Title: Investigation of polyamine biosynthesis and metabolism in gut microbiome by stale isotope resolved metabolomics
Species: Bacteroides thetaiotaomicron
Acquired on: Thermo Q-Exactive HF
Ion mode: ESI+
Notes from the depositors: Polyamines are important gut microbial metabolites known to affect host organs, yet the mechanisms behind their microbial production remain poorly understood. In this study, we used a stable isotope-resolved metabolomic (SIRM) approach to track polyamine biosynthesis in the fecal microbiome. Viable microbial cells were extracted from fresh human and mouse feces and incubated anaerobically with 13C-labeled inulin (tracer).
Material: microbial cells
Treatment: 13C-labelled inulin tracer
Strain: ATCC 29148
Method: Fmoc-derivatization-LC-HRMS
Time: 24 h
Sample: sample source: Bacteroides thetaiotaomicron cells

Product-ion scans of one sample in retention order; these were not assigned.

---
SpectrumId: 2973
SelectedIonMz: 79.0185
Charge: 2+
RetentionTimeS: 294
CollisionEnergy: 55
mz: [97.0081,56.9656,67.5106,120.0238,76.5158,95.0496,60.9872,88.0237,79.0218,58.5054,63.9984,68.4380,79.0186,71.1715,56.5696,85.5210,135.2395,68.4162,80.8658,65.7796,65.6119,74.1568]
intensity: [999,624,144,129,114,105,64,44,36,34,32,27,25,25,23,22,22,22,22,22,22,21]

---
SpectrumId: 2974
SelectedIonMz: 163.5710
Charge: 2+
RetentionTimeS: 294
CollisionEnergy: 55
mz: [135.0443,91.0548,56.9656,116.9665,133.0285,139.9822,95.0496,138.0571,70.0659,121.9582,160.0520,80.9457,129.0520,79.0549,80.9321,126.0390,120.0811,124.0416,92.0581,137.0491,132.0810,140.5599]
intensity: [999,855,827,809,659,596,502,413,398,350,242,209,207,180,143,134,127,122,120,114,104,103]

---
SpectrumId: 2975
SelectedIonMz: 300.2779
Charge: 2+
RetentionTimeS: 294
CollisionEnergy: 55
mz: [58.0659,130.0652,140.1435,203.6051,304.8745,209.1510,235.1664,70.0658,84.0814,81.0705,273.1387,261.1824,319.0965,86.0971,275.1984,246.1276,57.0706,174.9850,347.2916,116.0709,244.9486,185.0708]
intensity: [999,195,163,134,99,93,89,87,69,62,58,55,54,53,48,46,44,43,39,35,34,33]

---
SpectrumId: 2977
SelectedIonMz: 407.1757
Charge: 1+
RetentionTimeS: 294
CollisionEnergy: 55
mz: [180.9603,70.0659,86.0972,277.1126,120.0810,130.0653,361.1709,244.1131,202.1076,84.0814,145.0502,252.9196,343.1603,70.9461]
intensity: [999,904,801,546,538,495,466,445,423,415,363,357,338,330]

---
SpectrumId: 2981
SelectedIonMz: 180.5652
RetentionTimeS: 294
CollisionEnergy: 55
mz: [174.9851,153.0700,152.0622,156.9744,175.9845,103.0546,169.0652,56.9656,152.9067,91.0548]
intensity: [999,887,403,87,47,43,36,32,32,21]

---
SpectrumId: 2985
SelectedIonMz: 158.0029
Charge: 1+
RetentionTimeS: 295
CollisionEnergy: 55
mz: [97.0081,125.0028,106.9924,78.9977,120.0239,130.0081,148.0186,60.9873]
intensity: [999,602,413,381,71,48,35,28]

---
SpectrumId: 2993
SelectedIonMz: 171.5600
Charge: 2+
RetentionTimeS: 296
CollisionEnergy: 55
mz: [97.0081,138.0571,120.0239,91.0548,160.0520,56.9656,144.0810,72.0451,148.0186,89.0715,130.0083,78.9978,70.0659,83.0861,169.0573,129.0521,124.0417,199.1229,171.5602,138.5495,130.0654,149.5652]
intensity: [999,567,493,483,468,454,379,369,322,321,252,249,241,166,166,142,128,125,124,124,115,114]

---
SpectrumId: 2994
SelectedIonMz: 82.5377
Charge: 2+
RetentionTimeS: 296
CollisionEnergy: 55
mz: [71.0299,56.9656,82.5378,100.0249,80.0351,67.5106,71.5302,55.0551,118.0354,72.0286,62.0247,121.9582,94.0457,148.9691,76.5159,79.0186,91.5430,78.0378,77.0090,59.5220,58.5055,65.4805]
intensity: [999,734,240,236,234,113,98,95,80,75,73,57,55,53,50,46,36,34,33,33,32,29]

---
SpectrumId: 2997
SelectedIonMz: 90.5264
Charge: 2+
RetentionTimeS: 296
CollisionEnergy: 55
mz: [56.9656,68.9529,113.9642,67.5107,76.5160,87.0047,68.6495,74.4726,79.0225,74.6074,81.1817,141.5983,145.0623,107.3334,74.4494,66.6741,73.3034,56.1085,72.9380,110.7216]
intensity: [999,811,476,345,253,252,133,132,127,127,126,123,123,120,119,117,114,112,108,105]

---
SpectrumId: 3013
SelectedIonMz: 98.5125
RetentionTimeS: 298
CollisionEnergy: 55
mz: [56.9656,68.9528,70.0659,81.0706,72.9378,90.9482,79.0551]
intensity: [999,306,67,51,34,31,20]

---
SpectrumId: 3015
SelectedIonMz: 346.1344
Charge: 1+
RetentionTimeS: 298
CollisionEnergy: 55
mz: [160.0551,323.1183,277.1129,305.1078,159.0473,259.1024,295.1234,346.1346,183.0709,158.0396,324.1214,164.0498,287.0970,178.0654,132.0237,306.1116,328.1240,241.0920,260.0865,278.0971,300.1291,278.1149]
intensity: [999,993,462,360,223,183,112,80,61,61,58,52,41,40,39,35,34,32,32,30,26,22]

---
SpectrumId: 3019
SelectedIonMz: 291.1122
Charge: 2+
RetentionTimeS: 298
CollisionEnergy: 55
mz: [138.0346,70.0661,160.0528,120.0816,98.0608,301.0869,86.0973,273.1392,245.1439,91.0549,176.0867,162.0710,81.0707,193.0755,130.0656,171.5604,169.0575,98.9763,181.0661,56.9657,245.1301,65.7847]
intensity: [999,979,835,776,640,559,538,500,443,435,395,388,386,343,341,336,330,322,316,313,306,303]

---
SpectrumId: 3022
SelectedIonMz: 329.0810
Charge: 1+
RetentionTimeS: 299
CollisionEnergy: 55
mz: [301.0861,319.0967,172.0283,84.9604,324.1024,154.0177,177.0225,160.0551,283.0759,56.9656,169.0048,187.0154,302.0896,195.0329,246.0806,227.0340,231.0696,129.0184,292.0862,70.0660,274.0748,249.0795]
intensity: [999,412,177,172,146,143,126,96,94,82,70,68,68,56,53,52,50,42,41,41,36,35]

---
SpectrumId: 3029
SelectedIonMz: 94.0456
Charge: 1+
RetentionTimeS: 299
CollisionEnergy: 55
mz: [91.0017,67.0551,71.0299,80.9321,91.0550,90.9989,54.9151,60.0704,89.9505]
intensity: [999,514,388,367,348,226,166,160,150]

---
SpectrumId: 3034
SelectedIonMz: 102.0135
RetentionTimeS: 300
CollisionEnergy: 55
mz: [97.0081,78.9977,60.9873,102.0136]
intensity: [999,340,121,23]

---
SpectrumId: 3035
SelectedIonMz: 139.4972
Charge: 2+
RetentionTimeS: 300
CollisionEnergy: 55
mz: [204.1569,174.9852,116.9667,56.9657,69.0343,98.8980,116.9720,74.0970,65.8806,259.6537,110.1722,71.3109,101.7726,93.0705,249.4170,65.6740,141.1005,62.9162,71.0993,88.6826,74.3859,262.5359]
intensity: [999,965,933,607,426,395,283,268,242,222,221,220,215,215,213,212,210,209,208,206,206,205]

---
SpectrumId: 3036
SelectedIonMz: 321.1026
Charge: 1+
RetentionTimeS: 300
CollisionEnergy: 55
mz: [208.0551,226.0653,231.0711,130.0653,198.0706,128.1072,180.0601,179.0854,216.9774,70.0658,81.0705,209.0582,304.8747,120.0811,190.0449,84.0814,145.0497,178.0779,105.0704,91.0549,82.0656]
intensity: [999,99,97,65,43,43,42,39,39,38,38,38,33,31,30,28,27,23,23,20,20]

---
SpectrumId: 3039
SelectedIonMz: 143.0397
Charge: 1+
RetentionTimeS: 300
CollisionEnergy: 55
mz: [120.0239,97.0081,138.0342,78.9976,60.9872,102.0136,143.0399,52.0268,80.8829,108.1316]
intensity: [999,823,453,316,184,131,108,107,101,99]

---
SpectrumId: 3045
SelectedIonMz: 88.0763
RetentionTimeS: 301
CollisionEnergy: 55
mz: [88.0763,70.0659,63.0689]
intensity: [999,10,5]

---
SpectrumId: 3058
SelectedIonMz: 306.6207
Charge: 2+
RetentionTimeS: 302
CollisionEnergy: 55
mz: [72.0815,130.0655,244.1124,324.1223,70.0660,235.0344,207.8249,160.0550,120.0810,278.1162,55.0551,161.0583,84.0449,358.1085,179.0858,279.0242,165.5602,123.0239,593.3050,86.0970,260.1073,220.9146]
intensity: [999,424,389,335,305,293,289,240,237,227,184,180,174,144,142,140,139,132,129,129,126,119]

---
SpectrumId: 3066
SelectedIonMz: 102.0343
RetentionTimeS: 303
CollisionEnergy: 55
mz: [97.0081,78.9977,60.9873]
intensity: [999,298,98]

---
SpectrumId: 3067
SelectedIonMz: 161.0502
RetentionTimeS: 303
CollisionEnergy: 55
mz: [138.0343,161.0503,120.0239,97.0082,118.0654,91.0548,132.0810,78.9978,133.0761,56.9657,117.0577,84.9603]
intensity: [999,140,93,91,78,36,32,30,27,26,26,22]

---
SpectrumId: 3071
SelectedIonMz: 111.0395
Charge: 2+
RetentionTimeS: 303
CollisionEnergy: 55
mz: [68.9529,105.0037,100.0249,96.5313,105.5365,106.0043,86.9932,70.9425,56.9656,55.0551,107.0012,208.2408,93.0704,101.0257,84.0815,87.9940,68.9979,68.6163,65.8964,65.8255,65.8368,63.3558]
intensity: [999,861,432,430,341,330,310,297,244,241,199,198,197,190,189,185,161,156,151,150,147,145]

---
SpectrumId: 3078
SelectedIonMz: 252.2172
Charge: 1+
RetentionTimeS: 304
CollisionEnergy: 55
mz: [105.0703,91.0550,240.0812,97.0080,56.9656,171.0233,57.0707,130.0653,208.9842,208.0553,73.9398,63.0074,70.0658,71.0056,224.1206,189.9535,170.0401,189.9733,145.9838,71.0281]
intensity: [999,868,778,712,674,672,595,543,529,519,512,508,452,451,419,406,389,387,378,369]

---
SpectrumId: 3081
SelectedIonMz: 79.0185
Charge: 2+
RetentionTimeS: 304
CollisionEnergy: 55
mz: [97.0081,56.9656,120.0240,76.5158,67.5106,60.9873,95.0496,85.5211,88.0238,72.9379,113.9639,79.0185,79.0218,80.7869,102.0136,110.5001,71.2634,65.7118]
intensity: [999,603,146,107,103,63,63,45,42,32,31,27,24,24,24,23,22,22]

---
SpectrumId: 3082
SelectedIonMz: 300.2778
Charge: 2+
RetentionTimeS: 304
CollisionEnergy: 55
mz: [58.0660,130.0654,140.1432,175.0872,209.1512,246.1284,235.1667,204.0816,206.5071,273.1392,157.0762,190.0656,185.0712,257.1442,275.1977,304.8740,158.0394,160.0551,244.9485,81.0705,272.9435,70.0658]
intensity: [999,645,203,172,133,124,110,103,94,90,86,80,79,76,68,65,61,61,55,55,53,49]

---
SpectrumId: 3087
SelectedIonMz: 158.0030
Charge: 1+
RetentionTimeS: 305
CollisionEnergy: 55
mz: [97.0081,125.0028,106.9924,78.9977,120.0239,130.0083,148.0185,60.9873]
intensity: [999,534,392,373,78,38,37,34]

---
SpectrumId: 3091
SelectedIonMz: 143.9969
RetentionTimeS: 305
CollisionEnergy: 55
mz: [121.9664,97.0082,62.9299,84.9602,120.0240,78.9977,138.0344,54.9554,68.9153,68.9364,56.9691,77.9092,54.9388,56.9657,60.9872]
intensity: [999,617,491,481,453,310,271,202,187,182,180,178,175,173,171]

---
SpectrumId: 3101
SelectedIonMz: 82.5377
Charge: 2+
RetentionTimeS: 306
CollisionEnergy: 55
mz: [71.0298,56.9656,100.0249,82.5378,80.0350,67.5107,72.0286,55.0551,71.5301,148.9690,118.0353,62.0247,76.5159,79.0186,81.0338,77.0090,58.5054,91.5429,94.0458,130.9583,123.0406,121.9579]
intensity: [999,837,322,288,277,167,135,113,111,71,64,63,61,58,56,56,52,43,39,38,37,37]

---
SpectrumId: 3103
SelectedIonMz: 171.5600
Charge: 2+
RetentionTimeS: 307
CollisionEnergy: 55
mz: [97.0081,72.0451,120.0239,144.0809,89.0716,78.9977,130.0081,148.0188,56.9656,83.0862,148.9691,138.0570,84.9602,121.9580,91.0548,55.0551,148.9773,160.0516,143.0733,109.9591,80.9321,107.9509]
intensity: [999,512,465,373,310,246,222,201,177,166,145,128,127,123,113,105,100,88,84,77,72,72]

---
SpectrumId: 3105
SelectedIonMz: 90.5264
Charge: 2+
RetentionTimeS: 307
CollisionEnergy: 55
mz: [68.9528,56.9656,113.9641,65.0395,67.5107,131.9743,66.0222,68.6399,71.4574,66.0775,77.6811,77.6123,65.9762,71.5253,63.3566,79.0186,114.5766,100.5886,71.4750,107.1300,105.9289,172.3560]
intensity: [999,704,497,237,200,148,134,130,127,125,123,123,122,116,115,113,113,112,111,109,109,109]

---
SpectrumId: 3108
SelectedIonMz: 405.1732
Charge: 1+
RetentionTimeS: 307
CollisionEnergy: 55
mz: [405.1733,70.0659,304.8783,120.0811,179.0854,130.0655,145.0495,84.0814,86.0970,202.1075,359.1689,304.8609,89.0604,91.0548,99.0444,72.0815,71.0507,267.0439,396.1418,355.0473,81.0705,74.0447]
intensity: [999,604,557,438,431,406,385,362,337,318,316,274,270,267,263,260,250,242,237,236,232,226]

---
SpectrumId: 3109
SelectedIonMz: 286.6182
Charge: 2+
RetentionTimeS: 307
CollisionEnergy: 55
mz: [130.0654,131.0688,132.0719,160.0551,70.0658,128.1071,86.0971,170.0603,52.5725,68.2451,56.5243,220.0557,54.7979,479.4878,63.2360,63.3009,135.4596,69.0707,166.9143,51.8867,182.6446,68.3950]
intensity: [999,210,85,65,64,62,44,39,25,23,23,22,22,22,22,22,21,21,21,21,21,21]

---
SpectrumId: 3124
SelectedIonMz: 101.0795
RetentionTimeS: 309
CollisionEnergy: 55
mz: [97.0081,78.9977,101.0795,58.0296,60.9873,69.0342,98.0606]
intensity: [999,276,259,144,89,80,26]

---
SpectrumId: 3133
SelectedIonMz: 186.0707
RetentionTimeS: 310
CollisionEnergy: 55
mz: [181.0652,97.0082,163.0547,55.0551,140.1434,78.9977,85.0654,186.0706,139.0183,67.0550,121.0079,57.0707,84.9603,120.0238,182.0691,137.0393,161.0393,135.0234,56.9656,84.0815,86.0971,72.0816]
intensity: [999,593,350,156,119,103,93,85,73,63,60,58,56,55,47,44,44,43,40,37,37,36]

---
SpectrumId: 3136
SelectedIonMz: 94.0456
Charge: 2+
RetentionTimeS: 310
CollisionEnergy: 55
mz: [148.9689,130.9585,91.0017,121.9582,150.9659,92.0000,67.0549,102.5096,91.4819,171.9847,71.0297,132.9554,91.0547,90.5314,80.9320,81.9965,123.9549,104.9082,82.4767,139.9691,74.0748,58.6170]
intensity: [999,561,473,471,390,218,217,198,190,181,159,151,138,137,131,125,124,121,121,92,77,75]

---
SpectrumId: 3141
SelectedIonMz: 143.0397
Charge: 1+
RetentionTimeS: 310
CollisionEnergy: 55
mz: [120.0239,97.0083,138.0342,78.9977,84.9603,60.9872,65.9816,65.9324,65.9365,102.0134,79.0715]
intensity: [999,771,521,453,275,225,153,147,140,124,112]

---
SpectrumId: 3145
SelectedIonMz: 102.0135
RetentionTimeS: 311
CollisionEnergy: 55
mz: [97.0081,78.9977,60.9873]
intensity: [999,296,107]

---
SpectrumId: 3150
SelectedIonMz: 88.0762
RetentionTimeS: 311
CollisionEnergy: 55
mz: [88.0762,70.0659,71.0131,58.9455,72.0449]
intensity: [999,10,6,6,5]

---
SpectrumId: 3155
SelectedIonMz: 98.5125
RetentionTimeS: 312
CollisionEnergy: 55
mz: [56.9656,68.9528,81.0706,70.0659,72.9378,56.9431]
intensity: [999,275,41,38,30,24]

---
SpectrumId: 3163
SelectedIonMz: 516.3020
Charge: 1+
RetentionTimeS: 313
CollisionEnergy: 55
mz: [73.0292,70.0659,315.0096,60.9817,446.2307,226.2880,352.1519,97.0409,91.0546,133.8829]
intensity: [999,650,232,223,220,215,206,198,182,166]

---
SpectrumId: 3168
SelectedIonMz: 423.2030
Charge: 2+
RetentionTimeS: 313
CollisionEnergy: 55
mz: [70.0659,204.3878,304.8684,84.0449,86.0971,72.0814,130.0659,91.0548,84.0815,257.1088,202.1072,89.0605,145.0491,68.4023,278.0963,234.5140,179.0863,99.0446,115.7237,229.1127,590.2071,102.0553]
intensity: [999,252,166,131,125,123,102,100,91,80,77,77,74,70,68,68,68,62,62,62,61,61]

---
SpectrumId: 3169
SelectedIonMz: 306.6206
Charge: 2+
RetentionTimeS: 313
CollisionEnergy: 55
mz: [183.0719,72.0815,91.0549,244.1121,244.2272,235.0337,70.0658,301.1134,283.1035,165.0614,130.0652,120.0811,221.0600,230.0966,206.0885,283.0247,184.0749,55.0551,81.0705,279.0238,146.0962,157.5075]
intensity: [999,665,435,425,406,366,362,330,302,269,249,248,202,165,142,131,129,128,121,112,106,104]

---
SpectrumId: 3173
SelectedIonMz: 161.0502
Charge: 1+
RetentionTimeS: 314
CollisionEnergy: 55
mz: [138.0343,161.0503,97.0081,120.0239,118.0655,78.9977,84.9603]
intensity: [999,132,105,96,54,32,24]

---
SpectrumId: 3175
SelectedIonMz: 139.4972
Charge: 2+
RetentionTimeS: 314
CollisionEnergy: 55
mz: [116.9665,69.0342,174.9850,98.8980,121.0764,116.9719,56.9655,71.2628,74.0752,61.0456,65.7796,60.9472,57.6111,57.9356,237.9904,163.3027,206.0319,58.6585,52.7975,52.5932]
intensity: [999,593,550,499,336,306,288,286,281,280,266,255,250,245,245,243,236,216,210,197]

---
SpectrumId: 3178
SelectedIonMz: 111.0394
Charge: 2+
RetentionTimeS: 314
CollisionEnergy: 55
mz: [68.9528,105.0038,96.5313,105.5366,70.9426,100.0247,55.0551,86.9933,208.2478,83.0498,88.9531,106.0045,107.0012,95.0610,68.9978,68.3311,69.0708,160.5929,93.0705,63.2787,92.1094,59.0244]
intensity: [999,550,405,364,235,230,224,221,219,208,172,166,158,156,153,148,137,134,130,126,117,116]

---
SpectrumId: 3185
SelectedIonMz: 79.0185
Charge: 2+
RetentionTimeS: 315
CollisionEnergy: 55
mz: [97.0081,56.9656,76.5159,120.0240,67.5107,95.0497,85.5211,88.0238,79.0186,84.3482,63.9986,60.0453,65.6593,65.7396,71.1674,74.9759,59.4113,71.1904,60.7761,50.2993,71.1604,57.0405]
intensity: [999,746,185,155,103,79,78,77,46,30,30,30,29,26,25,24,24,23,23,23,22,22]

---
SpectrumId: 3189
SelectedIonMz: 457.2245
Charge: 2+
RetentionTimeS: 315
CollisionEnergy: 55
mz: [70.0658,72.0814,86.0970,169.0976,136.0760,141.1025,211.1081,179.0858,91.0548,107.0496,113.0349,84.0814,692.2151,88.0401,113.1076,208.7404,65.7717,89.0604,85.0401,425.9375,112.3726,282.2813]
intensity: [999,875,868,693,493,480,428,356,349,279,263,255,200,200,196,183,165,163,163,161,161,160]

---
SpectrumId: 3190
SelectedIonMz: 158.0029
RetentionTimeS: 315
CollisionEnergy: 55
mz: [97.0081,125.0028,106.9924,78.9977,120.0238,130.0081,148.0186,60.9874]
intensity: [999,583,400,395,77,42,37,23]

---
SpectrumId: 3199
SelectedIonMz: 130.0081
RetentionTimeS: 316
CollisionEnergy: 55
mz: [97.0081,78.9977,120.0239,60.9873,103.0545,102.0136]
intensity: [999,259,220,74,32,28]

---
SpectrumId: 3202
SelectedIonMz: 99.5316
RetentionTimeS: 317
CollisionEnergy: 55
mz: [58.0296,69.0342,82.0658,71.0499]
intensity: [999,587,176,101]

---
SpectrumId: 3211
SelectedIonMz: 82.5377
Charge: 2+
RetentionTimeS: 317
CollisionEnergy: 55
mz: [71.0298,56.9656,80.0350,82.5378,100.0248,67.5106,55.0551,72.0287,76.5159,58.5055,118.0354,62.0248,71.5303,88.0237,148.9690,121.9582,79.0185,91.5429,80.9321,81.0339,130.9584,123.0406]
intensity: [999,750,247,216,214,156,91,80,80,72,68,66,60,58,57,45,42,38,37,35,35,29]

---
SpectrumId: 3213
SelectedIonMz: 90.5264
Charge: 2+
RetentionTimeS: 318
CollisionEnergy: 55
mz: [68.9528,65.0394,56.9656,113.9641,76.5158,87.0046,131.9745,72.9379,67.5107,88.6822,77.6641,79.0186,87.4565,97.2090,124.0133,65.9067,80.9827,119.2527,55.2718,77.6771,67.9597,175.3759]
intensity: [999,666,568,383,187,149,132,104,101,100,97,94,89,88,87,86,83,82,79,78,78,78]

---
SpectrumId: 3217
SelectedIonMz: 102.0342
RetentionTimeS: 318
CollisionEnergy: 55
mz: [97.0081,78.9977,60.9873]
intensity: [999,300,93]

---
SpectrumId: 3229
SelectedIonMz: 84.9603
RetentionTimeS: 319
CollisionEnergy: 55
mz: [56.9656,84.9603,71.9526,56.0503]
intensity: [999,956,233,30]

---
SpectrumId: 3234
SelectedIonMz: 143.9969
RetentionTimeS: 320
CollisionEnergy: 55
mz: [121.9663,84.9602,120.0239,62.9299,97.0081,138.0343,78.9977,100.9859,58.0372]
intensity: [999,723,702,677,592,430,311,136,119]

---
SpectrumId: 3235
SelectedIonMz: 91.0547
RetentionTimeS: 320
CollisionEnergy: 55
mz: [91.0548,65.0393,56.9656,61.0149,88.0237,66.0523]
intensity: [999,221,103,17,15,15]

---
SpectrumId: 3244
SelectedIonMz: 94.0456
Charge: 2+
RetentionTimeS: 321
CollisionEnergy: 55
mz: [148.9689,91.0018,130.9584,121.9582,150.9658,67.0549,171.9847,123.9549,92.0001,71.0298,132.9552,102.5095,67.7248,70.5181,91.4821,166.9793,70.4296,90.5312,80.9318,76.6468,67.7305,70.6244]
intensity: [999,734,642,490,300,255,219,208,205,181,163,153,121,118,108,93,91,91,91,90,89,89]

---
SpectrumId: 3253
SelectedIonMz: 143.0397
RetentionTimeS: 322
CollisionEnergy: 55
mz: [97.0082,120.0239,138.0344,84.9603,78.9977,60.9872,65.9032,65.8894,99.1014]
intensity: [999,898,499,335,262,192,110,85,73]

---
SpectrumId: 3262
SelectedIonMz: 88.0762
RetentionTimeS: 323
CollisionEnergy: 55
mz: [88.0763,70.0659,65.9389,61.0139]
intensity: [999,9,6,5]

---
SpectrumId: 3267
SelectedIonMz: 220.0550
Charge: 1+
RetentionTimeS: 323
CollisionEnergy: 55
mz: [91.0548,97.0081,169.0441,215.0496,197.0390,151.0336,92.0582,93.0705,78.9977,56.9656,120.0239,171.0598,173.0391,220.0550,107.0496,174.9851]
intensity: [999,244,168,160,110,51,45,45,44,43,31,24,22,22,21,20]

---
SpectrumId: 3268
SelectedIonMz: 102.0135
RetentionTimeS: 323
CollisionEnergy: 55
mz: [97.0081,78.9977,60.9873,102.0135]
intensity: [999,300,103,21]

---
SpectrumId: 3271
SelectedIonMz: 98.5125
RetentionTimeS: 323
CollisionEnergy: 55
mz: [56.9656,68.9528,70.0659,72.9379,87.0046,56.9430,81.0705]
intensity: [999,264,51,50,34,24,24]
